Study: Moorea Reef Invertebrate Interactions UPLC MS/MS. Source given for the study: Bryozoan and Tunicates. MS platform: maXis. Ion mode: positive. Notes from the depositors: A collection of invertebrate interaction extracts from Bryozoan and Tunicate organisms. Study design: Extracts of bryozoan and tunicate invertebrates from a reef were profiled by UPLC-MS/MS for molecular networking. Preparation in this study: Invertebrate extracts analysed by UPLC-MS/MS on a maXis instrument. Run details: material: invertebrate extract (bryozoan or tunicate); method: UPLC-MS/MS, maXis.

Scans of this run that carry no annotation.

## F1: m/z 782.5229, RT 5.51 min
# strong, >15%
368.312, 369.312, 437.194
# weak, <15%
184.071, 438.200, 439.206, 453.163, 519.510, 525.165, 636.781

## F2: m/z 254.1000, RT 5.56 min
# strong, >15%
98.980, 158.994, 166.022, 168.990, 177.047, 178.054, 198.929, 230.934, 234.950, 248.935

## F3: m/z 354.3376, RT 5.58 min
# strong, >15%
106.082, 223.119, 247.081, 248.929, 251.162, 294.913, 332.227, 337.325, 347.046, 354.336

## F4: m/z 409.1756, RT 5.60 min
# strong, >15%
126.022, 147.080, 162.948, 246.881, 252.918, 322.306, 330.992, 359.253, 362.828, 409.174

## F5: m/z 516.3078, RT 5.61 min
# strong, >15%
146.977, 184.071, 185.071, 258.106, 311.256, 347.079
# weak, <15%
399.290, 455.218, 458.240, 514.343

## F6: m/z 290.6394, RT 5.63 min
# strong, >15%
107.086, 121.024, 138.113, 139.031, 154.940, 162.948, 184.078, 189.094, 241.118, 269.918

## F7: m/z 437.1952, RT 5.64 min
# strong, >15%
437.192
# weak, <15%
104.058, 119.084, 140.982, 147.123, 166.039, 256.011, 303.116, 319.763, 324.286

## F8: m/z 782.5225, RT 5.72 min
# strong, >15%
184.073, 368.312, 369.315
# weak, <15%
342.212, 366.143, 368.366, 370.320, 437.189, 438.186, 567.992

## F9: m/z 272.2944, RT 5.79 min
# strong, >15%
118.920, 123.039, 130.999, 136.940, 154.939, 184.073, 190.964, 203.005, 247.078, 272.294

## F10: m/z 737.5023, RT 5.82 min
# strong, >15%
122.104, 184.073, 206.077, 359.260, 386.158, 437.187, 438.196, 507.028, 525.247, 737.504

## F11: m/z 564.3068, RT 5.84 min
# strong, >15%
146.982, 184.072, 505.230
# weak, <15%
104.105, 197.123, 302.884, 381.236, 439.531, 487.387, 507.240

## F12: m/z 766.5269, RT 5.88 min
# strong, >15%
184.072, 437.191, 438.194
# weak, <15%
125.000, 153.090, 196.958, 352.325, 452.202, 533.484, 601.736

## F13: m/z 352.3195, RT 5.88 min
# strong, >15%
102.087, 133.057, 154.937, 194.906, 204.137, 237.828, 275.868, 288.926, 336.321, 337.314

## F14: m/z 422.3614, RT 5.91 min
# strong, >15%
181.020, 284.252, 313.203, 321.051, 357.356, 362.309, 405.306, 419.398, 420.341, 420.395

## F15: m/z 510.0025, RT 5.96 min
# strong, >15%
141.029, 184.071, 221.118, 237.110, 246.185, 269.056, 413.027, 418.795, 493.191, 507.265

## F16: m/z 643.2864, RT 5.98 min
# strong, >15%
269.215, 270.228, 283.020, 385.267, 385.755, 401.256, 435.130, 448.255, 494.711, 530.520

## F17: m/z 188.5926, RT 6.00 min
# strong, >15%
121.024, 121.055, 139.059, 140.963, 156.074, 158.916, 162.132, 163.077, 165.084, 179.973

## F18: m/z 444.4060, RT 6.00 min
# strong, >15%
236.149, 240.112, 254.873, 338.342, 339.354, 382.367, 383.371, 441.363, 442.382, 444.400

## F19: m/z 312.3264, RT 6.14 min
# strong, >15%
99.043, 148.112, 155.007, 183.020, 210.965, 213.129, 223.811, 276.905, 296.294, 312.327

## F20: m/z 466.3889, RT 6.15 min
# strong, >15%
357.088, 463.418, 464.374, 466.383
# weak, <15%
103.942, 151.148, 157.111, 203.053, 254.258, 371.192

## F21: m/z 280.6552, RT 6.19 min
# strong, >15%
118.922, 147.119, 149.021, 168.022, 181.026, 190.967, 192.953, 195.092, 224.126, 240.100

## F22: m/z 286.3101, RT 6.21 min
# strong, >15%
110.089, 118.922, 172.951, 178.950, 197.123, 252.964, 256.260, 268.293, 269.307, 286.311

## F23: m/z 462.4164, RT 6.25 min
# strong, >15%
356.352, 357.354, 400.378, 401.382, 417.239, 462.416
# weak, <15%
176.133, 179.107, 294.318, 312.320

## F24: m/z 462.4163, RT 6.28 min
# strong, >15%
176.992, 254.093, 356.348, 357.353, 400.378, 417.236, 419.175, 462.414
# weak, <15%
380.247, 409.795

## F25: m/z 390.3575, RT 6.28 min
# strong, >15%
149.023, 149.040, 166.106, 256.266, 257.272, 298.303, 310.312, 328.320, 342.341, 390.357

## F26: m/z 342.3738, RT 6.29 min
# strong, >15%
174.181, 175.186, 184.884, 212.237, 233.149, 242.916, 284.266, 286.313, 298.314, 342.371

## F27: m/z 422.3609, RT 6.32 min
# strong, >15%
358.355, 419.394, 422.358
# weak, <15%
110.976, 156.024, 184.062, 202.060, 254.889, 330.056, 379.217

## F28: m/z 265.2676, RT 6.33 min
# strong, >15%
114.090, 132.101, 134.926, 191.099, 195.101, 196.147, 226.070, 228.237, 256.264, 257.260

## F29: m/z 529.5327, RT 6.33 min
# strong, >15%
256.262
# weak, <15%
189.841, 198.973, 257.268, 285.293, 392.862, 423.224, 437.200, 441.237, 529.530

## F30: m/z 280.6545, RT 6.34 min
# strong, >15%
136.931, 149.021, 154.937, 167.044, 175.982, 184.076, 185.087, 243.896, 244.029, 246.991

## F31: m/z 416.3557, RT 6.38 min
# strong, >15%
256.262, 416.353
# weak, <15%
141.034, 150.038, 184.069, 213.170, 257.266, 324.326, 356.349, 372.764

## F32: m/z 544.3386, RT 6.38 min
# strong, >15%
104.108, 146.980, 184.073, 339.289, 340.292, 341.180, 395.480, 483.173, 485.260, 486.268

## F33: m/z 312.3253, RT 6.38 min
# strong, >15%
136.930, 148.109, 154.932, 166.063, 181.029, 233.924, 294.316, 294.924, 302.030, 312.325

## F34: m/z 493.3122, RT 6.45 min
# strong, >15%
389.868, 493.312
# weak, <15%
173.011, 312.109, 313.203, 334.130, 339.202, 356.773, 382.217, 383.151

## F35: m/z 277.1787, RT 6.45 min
# strong, >15%
88.900, 132.998, 135.079, 136.933, 149.024, 168.032, 178.108, 180.955, 216.944, 234.947

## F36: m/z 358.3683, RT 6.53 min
# strong, >15%
340.353, 358.367
# weak, <15%
102.090, 106.087, 136.926, 163.075, 184.073, 296.334, 314.340, 341.356

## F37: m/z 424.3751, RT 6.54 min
# strong, >15%
81.067, 135.116, 139.141, 156.036, 164.029, 289.883, 306.087, 324.192, 332.136, 424.376

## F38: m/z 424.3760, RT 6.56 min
# strong, >15%
116.922, 181.205, 221.191, 235.127, 251.973, 252.153, 256.263, 291.755, 394.369, 424.373

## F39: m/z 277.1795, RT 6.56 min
# strong, >15%
121.031, 132.940, 133.037, 140.958, 149.022, 160.984, 217.166, 221.109, 234.953, 235.160

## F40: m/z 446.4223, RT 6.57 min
# strong, >15%
154.940, 184.076, 204.046, 267.150, 300.886, 357.201, 384.381, 385.389, 414.321, 444.404

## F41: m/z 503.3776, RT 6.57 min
# strong, >15%
200.199
# weak, <15%
161.128, 195.000, 201.204, 228.228, 236.152, 290.130, 322.861, 416.238, 447.477

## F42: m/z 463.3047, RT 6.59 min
# strong, >15%
119.083, 147.046, 163.062, 171.062, 350.147, 351.853, 352.880, 361.197, 381.257, 463.302

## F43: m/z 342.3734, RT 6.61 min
# strong, >15%
174.185, 230.245, 342.372
# weak, <15%
128.071, 137.012, 221.011, 273.110, 282.946, 286.308, 310.271

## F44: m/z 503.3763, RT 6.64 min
# strong, >15%
200.199, 219.173, 228.231, 236.147, 500.393
# weak, <15%
120.051, 139.040, 159.034, 201.204, 501.387

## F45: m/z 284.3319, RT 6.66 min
# strong, >15%
77.888, 136.928, 136.947, 154.941, 172.948, 180.021, 227.052, 232.121, 233.891, 284.328

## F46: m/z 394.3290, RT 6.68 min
# strong, >15%
149.028, 191.066, 207.115, 213.960, 240.097, 256.276, 257.149, 313.228, 332.100, 344.213

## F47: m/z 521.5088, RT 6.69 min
# strong, >15%
117.056, 184.077, 238.046, 301.134, 377.986, 440.863, 460.330, 508.010, 518.359, 519.357

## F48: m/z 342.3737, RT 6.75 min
# strong, >15%
174.183, 230.246, 342.372
# weak, <15%
156.172, 175.183, 226.254, 231.252, 287.319, 298.342, 324.361

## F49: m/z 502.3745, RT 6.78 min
# strong, >15%
200.202, 201.204, 502.373
# weak, <15%
88.076, 127.137, 184.075, 201.068, 258.916, 283.259, 500.395

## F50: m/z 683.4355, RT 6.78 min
# strong, >15%
352.319, 681.704, 683.434
# weak, <15%
380.352, 394.326, 403.179, 408.838, 413.262, 494.323, 543.402

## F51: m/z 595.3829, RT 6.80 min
# strong, >15%
595.381
# weak, <15%
109.105, 184.071, 218.935, 227.133, 259.162, 313.161, 363.154, 409.788, 546.774

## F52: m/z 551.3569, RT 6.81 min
# strong, >15%
551.356
# weak, <15%
113.104, 163.111, 252.144, 256.264, 282.903, 418.299, 446.296, 479.250, 548.389

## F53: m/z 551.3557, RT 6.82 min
# strong, >15%
551.353
# weak, <15%
90.988, 184.075, 256.260, 265.142, 274.278, 312.953, 321.077, 321.203, 451.492

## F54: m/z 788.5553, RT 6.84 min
# strong, >15%
164.024, 184.074, 424.367, 605.479, 631.427, 729.478, 730.476, 788.562
# weak, <15%
110.146, 750.325

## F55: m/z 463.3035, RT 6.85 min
# strong, >15%
463.302
# weak, <15%
159.062, 210.977, 214.135, 246.925, 261.917, 294.315, 312.325, 359.660, 461.277

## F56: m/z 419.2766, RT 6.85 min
# strong, >15%
284.297, 419.274
# weak, <15%
140.055, 248.155, 285.357, 293.127, 295.905, 321.127, 367.206, 372.242

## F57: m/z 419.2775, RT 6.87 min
# strong, >15%
184.067, 293.142, 419.273
# weak, <15%
97.015, 141.954, 155.063, 171.064, 194.132, 341.169, 343.189

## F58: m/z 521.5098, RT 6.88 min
# strong, >15%
151.068, 215.137, 325.239, 372.849, 451.483, 459.178, 484.029, 498.586, 507.501, 508.503

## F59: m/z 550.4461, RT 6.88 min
# strong, >15%
118.076, 119.082, 149.138, 256.261, 274.276, 341.169, 345.847, 479.267, 509.086, 550.448

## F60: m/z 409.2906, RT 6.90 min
# strong, >15%
149.077, 184.079, 213.129, 252.147, 253.111, 262.171, 302.179, 312.032, 340.992, 409.287

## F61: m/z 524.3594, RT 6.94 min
# strong, >15%
184.070, 524.355
# weak, <15%
104.107, 142.939, 143.932, 181.117, 293.252, 396.260, 399.664, 446.825

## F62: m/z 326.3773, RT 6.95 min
# strong, >15%
186.220, 326.376
# weak, <15%
171.119, 173.134, 217.093, 226.914, 236.043, 240.239, 261.917, 278.912

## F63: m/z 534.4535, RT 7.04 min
# strong, >15%
108.884, 146.981, 219.171, 256.262, 259.159, 280.149, 309.213, 409.293, 473.301, 534.448

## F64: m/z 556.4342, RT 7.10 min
# strong, >15%
185.081, 256.263, 257.266, 284.293, 284.314, 556.434
# weak, <15%
259.133, 281.152, 312.320, 340.221

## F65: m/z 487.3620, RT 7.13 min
# strong, >15%
487.363
# weak, <15%
93.092, 220.952, 256.259, 261.157, 331.216, 342.852, 385.286, 386.373, 421.784

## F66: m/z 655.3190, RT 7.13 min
# strong, >15%
104.108, 259.170, 313.214, 340.768, 369.189, 391.220, 543.203, 544.189, 599.254, 655.315

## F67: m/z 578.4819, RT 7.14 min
# strong, >15%
143.077, 249.130, 291.175, 322.204, 349.179, 402.764, 403.263, 454.802, 461.243, 476.740

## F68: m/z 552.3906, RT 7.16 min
# strong, >15%
200.198, 256.260, 335.279, 341.170, 344.195, 364.030, 368.456, 439.348, 550.441, 552.384

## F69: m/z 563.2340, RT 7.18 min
# strong, >15%
161.057, 237.150, 288.929, 334.129, 381.341, 435.217, 490.199, 501.325, 537.907, 563.227

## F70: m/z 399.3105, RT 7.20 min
# strong, >15%
121.101, 149.038, 162.946, 205.056, 230.245, 245.165, 311.289, 341.179, 379.901, 399.310

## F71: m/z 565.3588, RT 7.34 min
# strong, >15%
115.108, 284.298, 311.255, 340.390, 402.756, 462.333, 464.358, 562.476, 563.472, 565.355

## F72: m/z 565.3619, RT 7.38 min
# strong, >15%
219.171, 246.144, 349.801, 508.395, 534.012, 547.348, 562.478, 563.487, 565.356
# weak, <15%
265.174

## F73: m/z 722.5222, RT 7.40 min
# strong, >15%
158.043, 176.055, 184.072, 239.175, 388.243, 389.248, 535.498, 583.504, 585.509, 722.516

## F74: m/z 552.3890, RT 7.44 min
# strong, >15%
184.073, 285.296, 367.206, 397.286, 431.172, 437.224, 511.328, 531.740, 550.245, 552.385

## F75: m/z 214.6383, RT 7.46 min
# strong, >15%
113.001, 116.985, 117.062, 130.995, 149.012, 158.002, 167.028, 174.975, 184.989

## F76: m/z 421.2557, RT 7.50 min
# strong, >15%
121.024, 163.085, 180.956, 200.226, 236.128, 287.126, 309.127, 313.208, 343.196, 361.198

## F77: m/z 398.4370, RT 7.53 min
# strong, >15%
230.248, 231.252, 398.433
# weak, <15%
153.052, 157.112, 161.024, 181.109, 202.218, 232.939, 345.195

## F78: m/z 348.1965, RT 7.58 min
# strong, >15%
112.028, 153.115, 219.173, 220.169, 223.048, 231.137, 295.194, 313.204, 314.203, 335.146

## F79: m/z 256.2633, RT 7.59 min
# strong, >15%
93.067, 102.091, 113.113, 114.086, 131.003, 135.116, 199.228, 200.939, 234.945, 256.267

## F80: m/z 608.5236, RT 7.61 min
# strong, >15%
353.263, 354.266, 355.267, 606.504
# weak, <15%
88.871, 256.259, 277.174, 338.344, 406.721, 530.149

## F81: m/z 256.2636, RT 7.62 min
# strong, >15%
102.090, 121.044, 121.112, 130.939, 142.072, 167.934, 179.144, 200.204, 234.935, 256.263

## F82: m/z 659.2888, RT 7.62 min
# strong, >15%
267.120, 323.186, 659.283
# weak, <15%
161.077, 268.123, 353.259, 379.286, 416.183, 527.299, 615.401

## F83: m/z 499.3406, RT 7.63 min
# strong, >15%
200.204, 241.069, 244.228, 251.986, 262.235, 283.259, 313.269, 330.258, 369.255, 445.200

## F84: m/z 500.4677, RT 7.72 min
# strong, >15%
125.082, 244.224, 245.224, 274.756, 283.265, 284.265, 373.202, 395.128, 441.322, 500.471

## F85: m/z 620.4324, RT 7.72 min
# strong, >15%
121.108, 155.009, 183.140, 257.175, 258.176, 279.267, 337.140, 364.260, 479.412, 563.351

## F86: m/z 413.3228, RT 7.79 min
# strong, >15%
162.946, 173.100, 327.221, 343.188, 413.323
# weak, <15%
187.119, 217.190, 253.171, 282.227, 332.078

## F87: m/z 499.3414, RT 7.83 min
# strong, >15%
123.117, 164.003, 165.085, 200.197, 219.217, 244.225, 256.272, 283.263, 422.320, 441.364

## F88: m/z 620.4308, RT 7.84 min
# strong, >15%
95.084, 165.130, 257.174, 258.176, 279.266, 364.263, 399.259, 484.287, 536.212, 620.431

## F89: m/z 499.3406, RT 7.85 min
# strong, >15%
151.141, 200.198, 201.037, 215.099, 234.111, 244.220, 260.120, 283.259, 303.168, 406.336

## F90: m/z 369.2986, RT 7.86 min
# strong, >15%
114.056, 124.999, 136.933, 184.076, 203.050, 219.177, 219.182, 282.180, 285.168, 352.405

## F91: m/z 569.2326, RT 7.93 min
# strong, >15%
187.152, 267.216, 281.142, 319.038, 347.861, 395.231, 402.277, 512.741, 566.480, 569.234

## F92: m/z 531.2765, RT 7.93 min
# strong, >15%
119.085
# weak, <15%
119.109, 121.092, 134.069, 135.078, 263.128, 263.251, 341.177, 395.263, 402.967

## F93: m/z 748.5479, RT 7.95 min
# strong, >15%
184.072, 277.178, 278.185, 351.213, 361.272, 369.228, 392.290, 561.527, 563.537, 564.538

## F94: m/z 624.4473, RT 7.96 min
# strong, >15%
117.090, 173.102, 184.076, 221.769, 393.316, 524.527, 526.328, 553.248, 621.401, 621.837

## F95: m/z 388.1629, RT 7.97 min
# strong, >15%
115.080, 147.115, 189.170, 303.177, 316.099, 341.181, 350.329, 357.156, 365.166, 365.298

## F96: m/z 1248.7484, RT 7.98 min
# strong, >15%
580.410, 691.307, 692.312, 752.548, 820.581
# weak, <15%
407.162, 516.336, 609.269, 611.829, 1158.975

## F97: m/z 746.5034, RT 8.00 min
# strong, >15%
109.098, 184.074, 277.182, 278.183, 351.214, 352.220, 369.230, 561.520, 563.538, 588.464

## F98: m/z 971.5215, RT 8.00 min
# strong, >15%
335.219, 336.226, 483.311, 491.452, 586.389, 659.287, 659.385, 660.285, 662.292, 934.519

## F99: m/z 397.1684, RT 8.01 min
# strong, >15%
104.108, 136.105, 147.114, 239.133, 240.930, 331.213, 333.167, 343.191, 356.679, 388.781

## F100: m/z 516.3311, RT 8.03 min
# strong, >15%
102.973, 248.124, 266.138, 272.978, 283.281, 284.300, 321.201, 404.199, 456.299, 516.327
